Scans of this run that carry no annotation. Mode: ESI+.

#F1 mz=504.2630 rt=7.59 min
{313.0909(100.0) / 486.2234(99.4) / 485.4165(55.0) / 484.3513(53.5) / 487.1413(44.4) / 387.1447(41.0) / 118.1290(21.3) / 314.1367(15.2) / 391.2150(13.9) / 373.1661(12.6)}

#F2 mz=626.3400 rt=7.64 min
{594.2273(100.0) / 595.2692(32.6) / 445.2790(18.5) / 447.2282(17.7) / 608.2667(13.9) / 609.2761(13.4) / 592.2789(13.0) / 419.2451(10.0) / 610.2702(8.4) / 607.2650(7.8)}

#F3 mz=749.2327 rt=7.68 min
{647.1805(100.0) / 731.2279(82.4) / 729.1913(77.9) / 730.2505(74.0) / 733.1670(66.7) / 629.1061(64.7) / 732.1597(49.9) / 509.1252(39.9) / 649.1578(34.9) / 631.1343(31.7)}

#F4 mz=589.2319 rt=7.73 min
{570.2101(100.0) / 571.2279(80.9) / 569.2167(77.0) / 409.1383(75.7) / 572.1916(45.8) / 507.1559(39.0) / 506.2910(37.8) / 475.1798(37.1) / 498.3152(35.4) / 507.8413(29.3)}

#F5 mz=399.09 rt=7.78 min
{217.0475(100.0) / 203.0132(38.6) / 379.1373(35.5) / 380.1945(31.0) / 382.1332(27.9) / 381.1105(25.6) / 307.2552(12.6) / 308.9363(12.2) / 339.0641(11.4) / 368.1818(11.4)}

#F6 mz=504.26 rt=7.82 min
{486.1318(100.0) / 313.0823(89.2) / 485.1963(43.7) / 387.1751(42.6) / 487.1067(40.4) / 484.2983(37.8) / 118.0576(21.5) / 314.1998(14.2) / 162.0794(13.0) / 373.1352(11.3)}

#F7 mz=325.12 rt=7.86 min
{310.2731(100.0) / 144.9595(91.6) / 270.9984(66.6) / 309.2458(44.2) / 288.8607(30.9) / 127.0551(24.9) / 307.0568(22.1) / 85.0781(17.9) / 211.0112(16.6) / 235.7315(16.3)}

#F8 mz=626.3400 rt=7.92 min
{594.2448(100.0) / 595.2887(30.8) / 445.2969(14.7) / 608.2477(12.6) / 592.2701(12.3) / 447.2683(12.1) / 609.2236(10.5) / 419.2808(9.7) / 606.2166(6.3) / 607.2224(5.8)}

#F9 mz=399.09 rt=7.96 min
{217.0413(100.0) / 203.0405(41.5) / 379.1279(32.4) / 380.1371(30.1) / 381.1787(24.1) / 382.1613(23.8) / 218.0547(13.5) / 307.9037(12.2) / 383.1134(11.3) / 367.1832(9.8)}

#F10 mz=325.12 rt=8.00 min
{310.2598(100.0) / 144.9589(73.5) / 270.9627(55.7) / 309.2610(48.3) / 288.9532(24.4) / 307.0280(20.5) / 127.0657(19.5) / 305.0554(19.2) / 308.0164(18.2) / 211.0721(16.7)}

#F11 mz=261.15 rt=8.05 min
{149.1750(100.0) / 131.0857(15.0) / 148.0817(12.0) / 243.1067(11.2) / 150.1440(11.1) / 244.0649(6.3) / 242.1013(5.9) / 185.0009(5.8) / 201.1280(5.5) / 129.0367(5.2)}

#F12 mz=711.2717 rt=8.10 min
{675.1284(100.0) / 693.2124(80.1) / 579.0789(46.6) / 676.1555(36.2) / 694.1500(34.1) / 451.0307(17.0) / 580.0656(15.8) / 692.4888(15.0) / 695.2042(11.5) / 466.9910(11.1)}

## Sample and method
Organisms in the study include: Streptomyces cattleya RLe1, Streptomyces mobaraensis RLe3, Streptomyces albospinus RLe7, Kitsatospora nipponensis RLe10
Instrument: Thermo Finnigan LTQ-FT-ICR
Extract: acetonitrile:methanol 1:1
Treatment: co-culture with Coniochaeta sp. FLe4
Medium: ISP-2 agar
Project: Lychnophora Endophytes Coculture 01
